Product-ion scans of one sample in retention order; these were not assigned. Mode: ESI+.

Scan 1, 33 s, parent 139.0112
<mz>78.996 79.021 88.990 91.990 97.006 99.003 99.015 104.957 109.008 112.002 118.016 122.969 127.001 127.975</mz>
<intensity>36 8 16 5 100 7 7 6 7 3 10 20 4 3</intensity>

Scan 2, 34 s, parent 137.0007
<mz>76.999 77.985 86.001 86.992 88.012 95.007 95.998 97.004 104.015 105.002 115.978 116.006 125.010 129.007</mz>
<intensity>19 13 21 85 6 100 76 10 44 5 5 17 8 11</intensity>

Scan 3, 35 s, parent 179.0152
<mz>79.019 95.010 97.006 99.005 101.003 110.008 119.013 140.010 142.974 143.012 143.980 158.966 159.007 174.985</mz>
<intensity>5 6 23 11 59 16 12 54 42 8 12 6 100 15</intensity>

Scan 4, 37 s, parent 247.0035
<mz>90.902 125.001 140.995 142.976 143.011 143.983 153.893 159.006 168.918 168.991 171.903 171.979 186.929 187.001</mz>
<intensity>6 19 21 6 40 34 9 100 14 25 18 8 19 54</intensity>

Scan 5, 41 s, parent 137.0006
<mz>77.987 78.993 79.020 86.002 86.992 87.014 95.009 95.998 99.005 102.952 104.014 107.000 113.019 116.003</mz>
<intensity>37 10 5 49 56 7 100 52 8 6 55 5 4 9</intensity>

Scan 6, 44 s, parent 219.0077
<mz>70.941 97.006 101.098 120.980 122.986 125.967 134.961 140.996 143.985 155.976 157.010 159.006 168.947 219.011</mz>
<intensity>4 9 3 3 3 7 5 28 34 3 3 100 5 10</intensity>

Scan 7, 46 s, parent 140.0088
<mz>78.995 80.994 97.008 99.003 101.998 108.994 117.013 118.000 120.992 122.968 123.972 124.859 124.963 128.993</mz>
<intensity>58 10 100 64 10 9 23 9 10 19 9 9 8 9</intensity>

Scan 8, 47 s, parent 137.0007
<mz>76.991 77.989 78.997 86.004 86.993 87.998 88.989 95.009 95.999 97.002 104.013 105.005 116.004 125.011</mz>
<intensity>5 14 7 28 68 5 5 84 100 24 24 5 36 6</intensity>

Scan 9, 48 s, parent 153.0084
<mz>78.995 90.979 97.006 101.013 104.993 108.989 109.014 110.019 118.015 122.965 123.008 139.001 140.980 141.015</mz>
<intensity>34 11 100 12 14 9 24 29 18 9 37 15 30 38</intensity>

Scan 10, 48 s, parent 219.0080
<mz>78.991 97.013 99.001 120.026 120.987 125.961 140.994 143.983 158.954 159.006 161.005 174.982 178.973 198.225</mz>
<intensity>6 7 7 5 6 5 16 41 17 100 5 8 5 5</intensity>

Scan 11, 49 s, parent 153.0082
<mz>78.997 90.979 97.007 104.995 108.988 109.010 110.019 115.017 122.968 132.017 140.978 141.016 141.988 142.994</mz>
<intensity>43 11 100 24 18 14 22 8 20 15 24 34 16 9</intensity>

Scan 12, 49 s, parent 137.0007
<mz>76.997 77.986 80.998 86.004 86.992 95.009 95.998 99.003 104.013 112.963 116.005 116.995 117.005 118.990</mz>
<intensity>11 16 8 41 77 100 83 11 61 8 10 13 13 8</intensity>

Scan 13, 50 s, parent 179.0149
<mz>95.010 97.005 101.003 110.007 119.014 133.002 134.955 140.011 142.975 149.002 159.007 160.986 168.962 173.027</mz>
<intensity>11 18 99 20 22 9 36 99 63 13 100 16 9 9</intensity>

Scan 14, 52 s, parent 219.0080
<mz>79.021 99.002 107.938 107.967 122.985 125.975 140.993 141.986 143.983 159.006 161.992 176.971 201.006 204.998</mz>
<intensity>5 17 5 8 4 9 14 6 45 100 5 4 5 4</intensity>

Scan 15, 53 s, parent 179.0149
<mz>79.020 97.002 99.005 101.002 110.010 119.013 134.956 140.011 141.012 142.974 143.007 143.981 152.967 159.005</mz>
<intensity>7 7 13 100 7 10 11 94 7 37 8 18 14 99</intensity>

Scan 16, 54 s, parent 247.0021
<mz>90.905 125.000 140.996 141.987 143.010 143.984 153.893 157.016 159.006 168.917 168.991 171.905 186.928 187.003</mz>
<intensity>7 32 13 5 29 45 11 5 100 29 29 16 54 86</intensity>

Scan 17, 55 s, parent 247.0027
<mz>90.903 108.913 125.000 140.994 143.010 143.982 153.891 159.006 168.917 168.991 171.903 171.975 186.929 187.001</mz>
<intensity>12 12 27 17 29 29 10 100 22 30 20 6 14 50</intensity>

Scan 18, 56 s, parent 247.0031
<mz>90.902 109.975 125.002 140.996 143.012 143.984 153.896 159.006 168.915 168.992 171.903 186.928 187.001 189.913</mz>
<intensity>8 6 21 19 45 15 18 100 12 14 29 36 58 10</intensity>

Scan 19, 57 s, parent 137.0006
<mz>71.927 77.990 86.004 86.992 87.928 87.997 95.008 95.998 97.000 100.000 104.015 110.016 116.003 125.008</mz>
<intensity>3 22 24 65 7 6 100 48 4 3 17 3 8 5</intensity>

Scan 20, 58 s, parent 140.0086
<mz>78.996 82.995 84.986 88.992 97.006 99.003 100.999 106.971 111.962 122.969 123.966 124.967 124.999 127.970</mz>
<intensity>90 19 22 28 77 100 20 14 13 19 17 43 32 14</intensity>

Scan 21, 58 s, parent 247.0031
<mz>97.008 125.002 125.972 140.995 143.011 143.983 153.893 159.006 168.916 168.991 171.901 186.927 187.003 189.910</mz>
<intensity>7 26 13 12 38 27 18 100 8 15 16 33 59 12</intensity>

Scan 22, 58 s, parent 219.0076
<mz>86.007 97.007 98.998 125.971 134.953 140.996 142.975 143.928 143.984 158.952 158.978 159.006 176.982 183.957</mz>
<intensity>4 17 10 14 4 23 6 9 45 7 6 100 5 5</intensity>

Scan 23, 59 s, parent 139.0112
<mz>78.995 79.022 86.917 88.993 97.007 97.998 100.996 104.959 104.994 109.011 122.970 123.977 124.965 135.940</mz>
<intensity>44 5 3 14 100 4 5 9 5 4 10 6 5 3</intensity>

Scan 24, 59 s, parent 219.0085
<mz>76.985 78.996 97.007 110.991 126.003 140.997 143.929 143.984 144.969 158.951 159.007 162.984 201.002 219.009</mz>
<intensity>4 4 15 5 4 10 4 25 4 12 100 8 11 10</intensity>

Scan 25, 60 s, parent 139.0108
<mz>78.996 80.991 81.011 88.991 97.006 100.993 104.013 104.996 105.966 106.011 109.012 109.959 118.014 122.968</mz>
<intensity>39 4 3 18 100 6 8 8 5 7 7 6 6 10</intensity>

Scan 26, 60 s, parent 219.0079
<mz>79.023 91.040 122.984 123.976 127.968 134.010 134.954 140.994 143.983 158.953 159.006 163.988 201.000 219.011</mz>
<intensity>10 5 9 6 5 5 6 14 62 13 100 5 11 9</intensity>

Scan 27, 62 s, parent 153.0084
<mz>78.996 79.021 88.991 97.006 101.014 104.994 108.990 109.010 110.018 118.018 123.007 140.979 141.015 141.984</mz>
<intensity>57 13 11 100 35 32 14 16 19 21 31 48 39 14</intensity>

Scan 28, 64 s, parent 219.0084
<mz>79.021 80.993 92.977 97.004 122.987 140.996 143.928 143.983 145.988 158.955 159.007 170.988 200.999 219.010</mz>
<intensity>10 8 8 13 6 20 9 63 7 19 100 5 10 24</intensity>

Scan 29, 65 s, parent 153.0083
<mz>78.996 97.007 101.015 104.993 108.988 109.011 110.018 118.013 123.008 132.013 138.998 140.982 141.015 141.986</mz>
<intensity>48 100 20 8 10 17 47 9 27 26 19 27 30 9</intensity>

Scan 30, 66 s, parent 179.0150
<mz>79.019 88.000 97.008 99.003 101.003 110.008 119.996 140.010 142.973 143.982 159.006 161.006 174.987 175.988</mz>
<intensity>9 6 5 17 100 11 5 54 34 6 80 6 6 5</intensity>

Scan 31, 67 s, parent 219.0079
<mz>80.993 95.008 100.985 110.017 125.972 140.994 143.964 143.984 148.005 157.014 158.955 159.006 160.017 174.986</mz>
<intensity>4 4 5 5 8 17 4 16 4 6 7 100 10 5</intensity>

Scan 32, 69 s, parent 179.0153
<mz>79.019 80.990 97.006 99.003 101.002 106.990 110.007 120.945 124.963 140.010 141.005 142.974 159.006 174.985</mz>
<intensity>11 8 13 14 100 12 14 9 7 39 10 80 93 18</intensity>

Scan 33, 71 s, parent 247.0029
<mz>125.000 126.923 140.996 143.011 143.983 153.891 159.007 168.916 168.992 171.904 171.979 186.928 187.002 189.913</mz>
<intensity>24 10 24 28 45 9 100 23 44 30 10 40 60 14</intensity>

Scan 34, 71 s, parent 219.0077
<mz>72.939 89.998 97.005 99.002 125.972 134.957 140.995 143.930 143.983 158.952 159.006 168.951 200.995 219.010</mz>
<intensity>5 7 4 11 13 6 30 9 39 4 100 8 8 23</intensity>

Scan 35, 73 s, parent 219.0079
<mz>78.995 79.023 97.009 110.987 120.005 133.910 140.996 143.983 145.972 158.955 159.006 200.999 206.972 219.011</mz>
<intensity>11 18 12 15 6 7 50 90 7 15 100 11 6 9</intensity>

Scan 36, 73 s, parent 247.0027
<mz>109.979 125.001 125.971 140.995 143.012 143.981 153.892 159.006 168.919 168.991 171.904 186.928 187.002 189.914</mz>
<intensity>14 14 9 18 47 40 20 100 20 33 18 34 50 13</intensity>

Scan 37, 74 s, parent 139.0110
<mz>75.964 78.995 79.022 86.993 96.007 97.007 100.993 104.958 105.954 106.973 108.991 118.017 122.970 125.943</mz>
<intensity>4 26 4 7 6 100 4 4 4 5 5 5 8 4</intensity>

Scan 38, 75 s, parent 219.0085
<mz>92.972 99.001 110.986 125.970 134.954 139.001 140.997 143.984 158.951 159.007 161.001 174.981 201.002 219.010</mz>
<intensity>4 8 6 4 6 7 19 42 8 100 4 4 6 14</intensity>

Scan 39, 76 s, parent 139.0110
<mz>78.995 79.020 88.960 88.989 97.006 99.002 100.005 100.999 102.979 104.956 109.095 118.017 122.063 122.971</mz>
<intensity>35 7 4 19 100 7 4 6 3 5 4 7 4 9</intensity>

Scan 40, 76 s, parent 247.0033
<mz>125.001 140.994 143.011 143.981 153.893 157.012 158.980 159.006 168.916 168.992 171.903 186.927 187.003 189.914</mz>
<intensity>29 19 52 31 21 8 7 100 16 23 34 42 70 18</intensity>

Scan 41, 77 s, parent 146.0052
<mz>77.989 86.003 86.992 89.895 90.908 90.949 92.945 95.009 116.909 124.987 125.993 129.927 134.919 136.915</mz>
<intensity>17 15 26 16 23 52 17 100 16 23 17 15 73 27</intensity>

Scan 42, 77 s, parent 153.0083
<mz>78.995 79.020 97.006 101.012 104.993 106.976 108.988 110.020 123.007 124.990 139.001 140.980 141.018 141.986</mz>
<intensity>21 12 100 12 13 12 9 15 35 10 19 28 20 15</intensity>

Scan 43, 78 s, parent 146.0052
<mz>70.947 77.988 86.985 90.947 95.007 95.998 96.012 100.932 102.946 104.014 108.957 109.963 134.919 135.925</mz>
<intensity>15 37 17 18 100 21 17 14 17 41 18 18 63 38</intensity>

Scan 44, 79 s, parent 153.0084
<mz>78.996 79.019 97.007 101.013 104.993 109.010 110.018 118.018 123.008 138.999 140.951 140.979 141.019 141.987</mz>
<intensity>64 15 100 60 11 46 31 16 33 10 15 33 26 16</intensity>

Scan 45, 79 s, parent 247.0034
<mz>90.903 123.006 125.001 140.994 143.012 143.982 153.895 159.005 168.917 168.990 171.905 171.977 186.926 187.003</mz>
<intensity>14 10 15 16 59 67 29 100 14 32 25 11 44 54</intensity>

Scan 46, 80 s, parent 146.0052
<mz>70.958 72.936 76.996 77.986 86.005 86.991 90.947 95.009 95.997 102.953 104.014 105.002 108.956 134.920</mz>
<intensity>20 24 20 24 50 47 22 80 47 21 100 25 36 40</intensity>

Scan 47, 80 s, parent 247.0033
<mz>90.903 108.913 125.001 140.995 143.011 143.982 153.893 159.006 168.918 168.991 171.903 186.928 187.003 189.916</mz>
<intensity>12 9 41 14 50 53 27 100 18 44 32 62 83 13</intensity>

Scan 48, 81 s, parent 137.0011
<mz>76.998 77.987 86.003 86.049 86.992 87.991 95.009 95.998 97.001 104.014 105.007 106.986 116.005 125.011</mz>
<intensity>14 25 16 7 100 10 93 77 11 77 7 7 8 13</intensity>

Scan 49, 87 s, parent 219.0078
<mz>78.997 87.005 98.999 104.956 107.963 124.999 125.968 134.958 140.995 143.928 143.982 159.007 200.999 219.010</mz>
<intensity>7 6 11 6 6 7 15 13 16 9 43 100 11 15</intensity>

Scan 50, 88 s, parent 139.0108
<mz>70.958 78.995 79.022 80.000 86.990 88.988 97.007 100.005 104.953 115.027 118.016 122.969 124.967 125.955</mz>
<intensity>3 35 5 4 3 4 100 3 4 5 3 5 6 5</intensity>

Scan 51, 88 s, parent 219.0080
<mz>78.996 92.977 99.001 120.006 122.979 134.957 140.996 143.983 157.010 158.954 159.007 160.999 161.022 219.006</mz>
<intensity>5 3 4 4 4 4 10 32 4 6 100 4 3 11</intensity>

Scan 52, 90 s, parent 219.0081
<mz>79.020 99.003 107.985 119.927 121.099 126.973 140.996 143.931 143.983 152.967 158.957 159.006 176.975 200.998</mz>
<intensity>3 9 4 4 3 3 14 4 21 3 4 100 4 5</intensity>

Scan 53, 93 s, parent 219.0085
<mz>79.000 80.988 97.006 99.002 134.957 140.995 143.984 158.009 158.954 159.006 164.023 182.982 200.995 219.011</mz>
<intensity>5 4 7 5 8 15 42 4 19 100 3 4 7 13</intensity>

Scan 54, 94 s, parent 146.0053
<mz>70.956 86.991 88.968 88.989 90.947 95.006 96.012 104.012 108.957 115.991 117.972 118.906 134.920 136.914</mz>
<intensity>74 54 71 23 60 100 29 66 51 28 28 28 61 33</intensity>

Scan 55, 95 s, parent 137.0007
<mz>77.987 78.080 86.002 86.018 86.992 92.875 95.008 95.999 104.014 108.990 109.003 116.003 116.994 120.962</mz>
<intensity>26 5 41 6 74 8 100 38 55 6 8 9 5 8</intensity>

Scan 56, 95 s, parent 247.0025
<mz>78.998 124.999 125.973 140.996 143.012 143.982 153.894 159.006 168.917 168.991 171.903 185.006 186.928 187.001</mz>
<intensity>9 15 13 19 40 16 34 100 32 27 44 6 39 69</intensity>

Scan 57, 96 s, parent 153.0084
<mz>78.996 88.960 97.008 101.013 104.992 109.009 110.019 118.015 122.969 123.007 132.012 139.001 140.979 141.016</mz>
<intensity>20 8 100 28 12 13 26 12 9 21 7 14 25 20</intensity>

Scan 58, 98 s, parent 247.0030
<mz>90.903 125.002 125.972 143.012 143.980 153.892 159.005 168.915 168.991 171.904 185.006 186.928 187.003 189.913</mz>
<intensity>21 31 10 35 36 25 100 25 19 20 9 65 60 11</intensity>

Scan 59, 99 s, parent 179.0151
<mz>79.020 91.053 92.058 97.004 101.002 106.010 110.010 134.954 140.009 142.975 143.984 152.966 159.007 174.985</mz>
<intensity>9 10 20 11 50 8 8 9 31 33 10 15 100 11</intensity>

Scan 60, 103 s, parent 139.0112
<mz>70.983 76.956 78.997 79.021 86.991 97.007 97.998 100.956 101.000 104.957 122.968 123.970 124.987 127.973</mz>
<intensity>5 6 33 5 8 100 9 4 5 7 11 5 7 5</intensity>

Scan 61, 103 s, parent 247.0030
<mz>90.903 125.001 125.974 140.996 143.011 143.985 153.895 159.006 168.917 168.992 171.903 186.927 187.001 189.914</mz>
<intensity>21 17 8 29 56 24 20 100 40 29 28 54 61 15</intensity>

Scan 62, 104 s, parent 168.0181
<mz>91.984 92.994 99.009 100.001 101.002 101.997 108.017 109.004 110.006 111.000 117.024 120.979 138.018 138.989</mz>
<intensity>24 13 12 64 18 63 100 16 10 18 21 20 54 17</intensity>

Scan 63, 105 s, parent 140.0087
<mz>71.976 78.995 80.990 90.985 96.984 97.007 99.003 106.991 118.990 119.013 124.962 125.971 126.985 127.003</mz>
<intensity>13 41 13 12 15 100 79 20 16 26 15 35 16 14</intensity>

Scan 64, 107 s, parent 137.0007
<mz>77.988 79.988 86.004 86.961 86.993 87.925 95.008 95.097 95.998 102.953 104.012 107.985 116.005 116.995</mz>
<intensity>21 5 15 7 59 9 100 6 81 9 53 9 40 5</intensity>

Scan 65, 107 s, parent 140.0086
<mz>78.995 80.991 88.975 88.991 95.997 97.008 97.960 99.001 107.960 110.009 115.021 117.013 124.965 125.974</mz>
<intensity>32 16 11 17 18 100 9 30 10 13 12 13 44 14</intensity>

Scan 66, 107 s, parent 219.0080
<mz>96.999 97.985 129.989 140.996 143.931 143.984 144.890 145.981 153.926 157.014 158.955 159.007 175.985 219.009</mz>
<intensity>5 3 3 19 4 15 3 8 5 6 6 100 3 5</intensity>

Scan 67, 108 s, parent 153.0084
<mz>78.996 79.019 97.007 101.013 104.995 108.989 109.009 110.019 118.016 123.008 139.000 140.978 141.015 141.977</mz>
<intensity>39 13 100 28 12 18 23 19 19 23 18 25 42 9</intensity>

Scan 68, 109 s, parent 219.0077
<mz>88.994 97.004 99.002 107.961 125.972 128.999 140.997 143.934 143.982 144.990 159.006 168.991 182.021 201.001</mz>
<intensity>7 7 4 4 6 5 31 7 29 4 100 6 4 9</intensity>

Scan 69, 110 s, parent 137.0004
<mz>76.995 77.987 78.012 85.997 86.992 87.996 94.988 95.009 95.998 97.004 99.005 100.981 104.013 116.003</mz>
<intensity>15 18 6 10 54 22 12 100 43 9 9 7 35 23</intensity>

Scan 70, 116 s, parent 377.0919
<mz>75.025 97.028 103.021 115.038 137.045 145.031 146.034 163.042 164.043 299.082</mz>
<intensity>25 11 8 3 49 39 2 100 4 3</intensity>

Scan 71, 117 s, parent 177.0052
<mz>76.996 77.991 86.004 86.993 87.993 91.054 95.008 96.006 97.005 104.014 105.011 116.006 117.002 125.011</mz>
<intensity>7 5 23 12 4 4 100 21 11 49 10 18 10 13</intensity>

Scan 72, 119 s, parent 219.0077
<mz>79.019 97.008 99.004 108.952 115.057 122.985 125.976 140.995 142.978 143.983 157.008 158.951 159.007 161.994</mz>
<intensity>7 6 8 5 5 4 5 19 7 22 7 9 100 10</intensity>

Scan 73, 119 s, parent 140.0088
<mz>78.996 79.021 86.993 89.986 90.987 97.005 99.002 102.995 110.009 117.011 119.015 122.950 122.976 129.968</mz>
<intensity>48 11 16 8 27 100 76 10 10 11 10 11 14 11</intensity>

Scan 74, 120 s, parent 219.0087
<mz>79.019 97.001 99.002 101.924 140.997 143.929 143.984 145.077 158.950 159.007 176.036 178.956 201.002 219.008</mz>
<intensity>8 11 11 5 15 7 61 6 10 100 5 6 6 11</intensity>

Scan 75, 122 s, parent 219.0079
<mz>78.998 97.008 103.062 117.988 122.982 127.003 134.958 140.995 143.982 145.977 158.957 159.006 200.996 219.007</mz>
<intensity>5 12 6 5 5 7 6 27 44 5 10 100 14 17</intensity>

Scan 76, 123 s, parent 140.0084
<mz>78.996 90.973 90.988 95.026 97.006 99.003 101.993 106.958 109.940 110.009 116.998 124.938 124.962 125.956</mz>
<intensity>51 13 13 23 100 77 14 17 18 39 13 13 61 23</intensity>

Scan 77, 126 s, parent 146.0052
<mz>72.937 78.994 86.002 86.993 90.948 95.009 96.000 100.942 104.013 106.969 108.958 116.907 134.918 135.920</mz>
<intensity>16 14 34 48 51 100 24 10 36 10 18 17 23 20</intensity>

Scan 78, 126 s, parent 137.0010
<mz>76.995 77.989 86.003 86.993 89.999 95.009 95.999 97.002 99.002 104.015 105.004 109.991 116.007 125.007</mz>
<intensity>12 18 43 100 5 79 60 13 5 47 5 5 9 7</intensity>

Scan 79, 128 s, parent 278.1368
<mz>89.891 95.008 95.055 96.044 97.026 123.081 124.082 133.063 175.988 187.109 219.099 228.070 260.125 278.139</mz>
<intensity>5 4 4 5 14 100 5 5 4 4 4 6 21 24</intensity>

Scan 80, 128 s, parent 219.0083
<mz>99.002 110.985 122.988 125.971 140.993 142.976 143.984 145.977 158.955 159.006 169.950 178.938 200.995 219.007</mz>
<intensity>7 13 11 6 16 6 63 7 8 100 4 4 7 8</intensity>

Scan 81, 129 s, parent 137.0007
<mz>74.012 76.993 77.988 78.976 86.002 86.993 95.008 95.998 97.003 104.014 107.000 115.970 116.004 125.011</mz>
<intensity>3 3 39 4 14 40 100 48 8 33 5 4 23 6</intensity>

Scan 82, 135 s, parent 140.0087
<mz>70.063 78.992 79.016 90.974 97.007 99.002 101.976 104.955 106.988 110.010 110.987 122.965 124.960 125.960</mz>
<intensity>9 19 17 10 100 89 12 6 9 6 14 11 10 6</intensity>

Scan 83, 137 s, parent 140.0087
<mz>76.980 78.982 78.995 90.992 97.007 99.003 101.991 107.009 108.978 110.007 117.013 118.996 122.968 135.971</mz>
<intensity>10 12 24 9 100 38 12 8 15 10 17 9 9 9</intensity>

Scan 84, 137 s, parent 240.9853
<mz>84.959 102.957 102.972 108.088 109.105 134.973 137.098 152.963 152.990 155.038 162.976 171.003 180.986 198.995</mz>
<intensity>100 12 26 9 9 11 15 11 12 9 49 7 55 35</intensity>

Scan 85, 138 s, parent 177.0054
<mz>76.998 86.003 86.997 95.009 96.005 104.013 105.012 107.997 108.994 116.006 117.004 125.012 126.009 147.005</mz>
<intensity>9 24 15 100 24 48 17 8 12 23 7 11 8 7</intensity>

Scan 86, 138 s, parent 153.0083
<mz>78.997 88.958 88.992 97.007 101.013 104.993 108.990 109.011 110.018 122.968 123.007 140.980 141.014 141.987</mz>
<intensity>19 9 8 100 23 8 30 26 20 6 16 18 23 13</intensity>

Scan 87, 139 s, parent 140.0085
<mz>78.995 89.990 97.007 97.985 98.008 99.002 104.960 110.011 117.017 119.014 122.974 124.965 125.002 127.989</mz>
<intensity>55 15 100 22 20 56 17 35 40 22 17 29 52 21</intensity>

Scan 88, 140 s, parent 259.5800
<mz>79.019 95.011 127.008 134.981 152.987 163.027 170.012 188.020 194.015 212.024 230.035 243.088 246.061 248.047</mz>
<intensity>41 15 17 16 31 22 37 14 21 32 100 14 23 26</intensity>

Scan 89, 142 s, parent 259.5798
<mz>79.020 105.063 127.005 133.064 136.952 145.018 188.025 201.085 212.024 225.080 227.056 228.051 230.035 248.047</mz>
<intensity>35 34 29 100 34 27 38 20 22 27 22 34 64 24</intensity>

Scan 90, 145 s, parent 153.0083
<mz>78.995 88.991 97.007 101.013 104.992 106.985 110.019 118.018 119.056 123.011 140.980 141.014 141.985 150.958</mz>
<intensity>60 9 100 45 29 5 21 9 4 14 12 19 13 5</intensity>

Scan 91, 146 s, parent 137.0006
<mz>77.987 86.003 86.991 87.999 95.008 95.998 96.995 99.006 104.013 105.003 107.000 116.005 116.993 125.010</mz>
<intensity>50 23 65 9 100 53 6 7 41 6 6 19 5 5</intensity>

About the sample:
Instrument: Maxis II HD Bruker q-TOF
Run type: standard
Study: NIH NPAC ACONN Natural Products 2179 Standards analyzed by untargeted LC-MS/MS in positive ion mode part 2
